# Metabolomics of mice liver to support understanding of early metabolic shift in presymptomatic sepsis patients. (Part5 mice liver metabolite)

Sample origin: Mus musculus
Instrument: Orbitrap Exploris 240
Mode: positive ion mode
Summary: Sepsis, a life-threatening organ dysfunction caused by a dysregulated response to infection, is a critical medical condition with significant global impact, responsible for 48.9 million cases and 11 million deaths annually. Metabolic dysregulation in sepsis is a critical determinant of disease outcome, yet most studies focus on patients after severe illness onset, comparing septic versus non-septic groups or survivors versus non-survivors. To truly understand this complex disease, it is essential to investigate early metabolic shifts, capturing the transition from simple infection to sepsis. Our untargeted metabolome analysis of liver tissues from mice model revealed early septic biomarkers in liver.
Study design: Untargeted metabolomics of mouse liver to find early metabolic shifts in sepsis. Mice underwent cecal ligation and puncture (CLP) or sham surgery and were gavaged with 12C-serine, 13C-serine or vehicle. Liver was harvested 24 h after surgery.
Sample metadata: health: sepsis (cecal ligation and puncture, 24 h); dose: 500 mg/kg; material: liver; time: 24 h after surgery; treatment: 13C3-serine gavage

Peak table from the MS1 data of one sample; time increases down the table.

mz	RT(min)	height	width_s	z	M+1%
294.920	12.62	5.1e5	3	-	-
672.526	12.67	2.0e5	12	1	37
628.499	12.70	2.7e5	13	1	42
584.473	12.74	3.7e5	12	1	31
294.920	12.81	1.3e6	3	-	-
471.796	12.81	1.0e6	3	-	-
470.812	12.81	8.8e5	3	-	-
483.816	12.81	7.6e5	7	-	-
540.447	12.82	4.5e5	13	1	35
496.421	12.85	4.5e5	13	1	29
282.279	12.92	1.3e6	6	1	18
452.394	12.92	3.6e5	14	1	32
304.261	12.92	2.8e5	5	-	-
74.096	12.95	9.4e5	326	-	-
75.949	12.97	2.6e5	5	-	-
357.280	12.99	5.7e5	7	1	27
71.086	12.99	4.6e5	8	-	-
373.311	12.99	4.3e5	6	-	-
95.086	12.99	3.7e5	9	-	-
123.117	12.99	3.0e5	7	-	-
531.134	12.99	2.3e5	7	-	-
691.529	13.01	1.9e6	5	1	43
686.576	13.01	1.8e6	4	1	47
374.307	13.01	1.7e6	7	1	21
257.247	13.01	6.4e5	6	-	-
379.263	13.01	6.0e5	9	-	-
431.209	13.01	5.4e5	6	1	30
75.950	13.01	5.3e5	4	-	-
709.540	13.01	4.4e5	6	1	45
690.533	13.01	4.1e5	5	-	-
453.191	13.01	3.4e5	6	-	-
83.086	13.01	3.1e5	10	-	-
685.579	13.01	2.9e5	5	-	-
271.263	13.01	2.7e5	5	-	-
818.605	13.01	2.7e5	5	-	-
371.296	13.01	2.6e5	7	-	-
81.070	13.01	2.5e5	9	-	-
221.226	13.01	2.1e5	5	-	-
362.327	13.02	1.8e6	7	1	22
388.323	13.02	7.8e5	7	1	25
794.649	13.02	2.4e5	6	-	-
397.273	13.02	2.1e5	9	-	-
202.078	13.03	1.5e6	9	1	16
76.061	13.03	2.0e5	6	-	-
203.086	13.04	3.6e5	9	-	-
88.084	13.06	1.5e6	4	-	-
393.278	13.06	2.6e5	11	-	-
379.282	13.11	4.6e5	6	1	26
357.300	13.11	3.4e5	7	1	35
496.421	13.15	2.3e5	7	1	31
584.473	13.24	2.3e5	11	1	33
540.447	13.31	2.7e5	10	1	31
351.229	13.37	1.6e6	6	1	23
367.204	13.37	3.7e5	6	-	-
391.169	13.38	3.1e5	6	-	-
496.421	13.38	2.7e5	11	-	-
452.395	13.43	2.3e5	11	1	29
427.391	13.53	2.1e5	7	-	-
485.811	13.55	8.9e5	3	-	-
503.822	13.55	5.5e5	3	-	-
322.274	13.58	7.2e5	6	1	24
327.229	13.59	2.7e5	6	1	25
366.373	13.65	2.3e5	34	-	-
379.282	13.76	2.9e5	6	-	-
482.324	13.80	9.5e5	7	1	31
471.796	13.81	1.6e6	3	-	-
470.812	13.81	1.3e6	3	-	-
294.920	13.81	9.9e5	3	-	-
507.793	13.81	3.4e5	3	-	-
521.773	13.81	3.3e5	3	-	-
584.473	13.83	2.2e5	7	1	38
540.447	13.88	2.5e5	7	1	38
485.811	13.89	1.5e6	3	-	-
503.822	13.89	8.5e5	3	-	-
471.795	13.89	4.6e5	3	-	-
470.812	13.89	4.1e5	3	-	-
503.822	13.95	5.5e5	3	-	-
87.082	13.95	4.6e5	3	1	13
496.421	13.96	2.7e5	8	1	31
452.395	14.03	3.0e5	7	1	27
303.289	14.07	2.5e5	7	-	-
87.083	14.08	4.9e5	3	-	-
408.368	14.08	2.4e5	9	-	-
654.259	14.10	5.5e5	46	-	-
632.277	14.12	2.6e5	49	-	-
379.282	14.12	2.6e5	11	-	-
471.796	14.24	1.9e6	4	-	-
470.812	14.24	1.6e6	4	-	-
483.816	14.24	1.2e6	6	-	-
489.805	14.24	1.1e6	7	-	-
517.837	14.24	9.6e5	5	-	-
453.785	14.24	9.0e5	4	-	-
488.822	14.24	7.8e5	7	-	-
501.826	14.24	7.4e5	4	-	-
294.920	14.24	4.4e5	5	-	-
481.818	14.24	3.9e5	4	-	-
507.793	14.24	3.8e5	5	-	-
649.303	14.24	3.7e5	47	-	-
469.799	14.24	3.7e5	4	-	-
521.773	14.24	3.6e5	6	-	-
439.806	14.24	2.8e5	4	-	-
502.839	14.24	2.7e5	8	-	-
670.233	14.27	2.3e5	47	1	34
356.279	14.48	2.2e5	6	-	-
348.290	14.63	2.1e5	7	1	33
485.811	14.74	1.1e6	3	-	-
503.822	14.74	6.5e5	3	-	-
483.816	14.74	2.3e5	3	-	-
294.920	14.76	4.9e5	4	-	-
367.282	14.77	4.1e5	7	1	27
345.300	14.77	2.2e5	8	-	-
412.378	14.83	2.4e5	9	1	28
503.822	14.84	1.2e6	3	-	-
294.920	14.84	7.5e5	3	-	-
471.796	14.84	6.1e5	5	-	-
470.812	14.84	6.0e5	4	-	-
723.588	14.88	2.9e5	9	1	50
362.298	14.89	1.0e6	10	2	50
628.195	14.91	3.3e5	8	1	64
